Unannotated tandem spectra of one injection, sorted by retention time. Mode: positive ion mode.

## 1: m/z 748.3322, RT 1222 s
703.4133 100
184.0638 29
731.4790 9
730.5233 7
739.9267 6
364.3743 5
563.6024 5
713.4911 5
663.2983 5
690.5365 4
604.0535 3
704.5278 3
715.1921 3
691.4748 2
716.7932 2
688.3489 2
717.8061 2
686.4142 2
424.9478 2

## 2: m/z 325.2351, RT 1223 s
325.2349 100
171.1489 1
221.1155 1
220.1123 1
114.0914 1
268.1684 1
105.0695 1
123.1171 1
265.9894 1
281.1333 1
105.0329 1
221.0999 1
219.1184 1
205.1039 1

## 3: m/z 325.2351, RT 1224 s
307.2498 100
298.3403 44
308.3285 13
253.1644 12
306.3745 12
279.3019 11
289.2775 11
269.2829 10
193.1472 10
268.2617 10
267.1412 9
205.1208 9
265.1933 8
223.1329 7
123.1481 7
181.1068 6
151.1763 5
282.2856 5
281.2488 5
251.2979 5
164.9897 5
169.0511 5

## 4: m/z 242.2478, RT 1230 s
225.1600 100
207.1552 95
224.1081 79
169.2199 19
206.1357 12
182.1679 11
119.0841 10
197.2507 10
147.1778 9
184.2036 9
98.0467 8
97.0267 7
196.1737 6
129.1453 5
201.1276 5
141.1685 5
145.1022 4
183.1138 4
109.0557 3
223.2518 3
208.2314 3
186.1620 3

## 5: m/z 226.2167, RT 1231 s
208.2531 100
209.1918 21
166.1637 19
184.0993 19
191.1484 17
100.1242 15
128.9803 8
155.1554 8
169.1352 7
150.1478 7
140.0506 7
185.1995 6
135.0815 5
82.1138 4
168.1294 4
181.1748 4
123.0241 4
198.2288 4
162.9741 4
180.1154 4
152.1430 3
183.0318 2

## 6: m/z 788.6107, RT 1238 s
771.6289 100
603.6942 93
183.9819 33
770.7924 24
173.1106 13
347.2913 11
289.2084 8
231.0810 7
523.4099 6
603.0685 4
520.8636 4
703.7509 4
483.3598 4
745.3563 3
715.3727 3
686.7964 3
719.3911 3
367.3137 3
728.4050 3
581.5331 2
291.3125 2
655.4806 2

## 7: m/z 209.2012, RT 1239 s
191.1820 100
182.2079 24
149.1750 20
167.1130 17
100.0011 16
109.1352 11
123.1228 11
192.0979 9
135.0851 8
153.0924 8
152.1969 8
165.1533 8
163.1208 7
121.1004 5
150.0828 5
168.0777 5
81.0178 4
173.1578 2
113.0642 2
133.0345 2
181.1582 2

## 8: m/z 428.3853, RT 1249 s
318.9091 100
383.2206 80
341.0537 69
410.3761 61
411.3719 54
365.4364 31
269.2627 27
270.1872 26
220.1841 22
311.3320 19
402.1418 18
368.3666 18
242.2898 15
371.1458 14
309.3670 14
209.0056 14
203.1097 12
255.2318 11
370.4545 11
386.0998 10
303.3493 10
369.2794 9

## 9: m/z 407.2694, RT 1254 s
389.3992 100
347.2876 18
239.2550 14
323.1293 11
363.4033 10
257.3194 9
365.4229 9
390.4067 9
379.4279 9
361.4088 9
291.2949 8
371.6712 7
349.3847 6
123.0785 6
89.1058 6
305.3454 6
285.2552 6
351.4283 5
375.4594 5
362.7811 5
293.2333 5
149.0955 5

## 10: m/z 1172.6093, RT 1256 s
890.4731 100
1061.8169 41
1128.1868 40
493.3900 22
1087.6382 19
774.5264 19
1137.7324 18
1154.4651 13
1059.4082 13
967.6273 12
1090.7241 9
739.9878 8
777.5899 7
703.6613 5
339.2574 5

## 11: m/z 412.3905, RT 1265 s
242.0947 100
301.1095 57
128.9534 55
301.1406 55
111.1176 38
147.8233 36
394.0343 34
371.3368 32
268.0294 30
225.2813 30
319.8918 29
229.7402 29
102.0506 25
91.9262 24

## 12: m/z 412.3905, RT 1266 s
395.3414 100
394.3715 89
349.3672 38
367.4524 37
301.2466 24
370.2090 22
354.3976 18
290.1241 14
328.2731 13
339.1343 12
335.2837 12
332.3435 10
348.4132 9
376.4143 9
402.9681 9
293.1328 9
149.1069 9
255.2483 8
309.1415 8
382.2480 6
299.2448 6
371.0848 6

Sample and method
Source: Homo sapiens
MS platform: LTQ Orbitrap Velos
Study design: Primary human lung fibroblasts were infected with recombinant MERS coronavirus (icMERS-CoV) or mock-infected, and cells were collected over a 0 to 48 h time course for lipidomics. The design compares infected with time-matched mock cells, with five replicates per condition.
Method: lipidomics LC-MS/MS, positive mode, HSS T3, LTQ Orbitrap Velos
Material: primary lung fibroblasts
Time: 36 h
Treatment: mock infection (no virus)
Project: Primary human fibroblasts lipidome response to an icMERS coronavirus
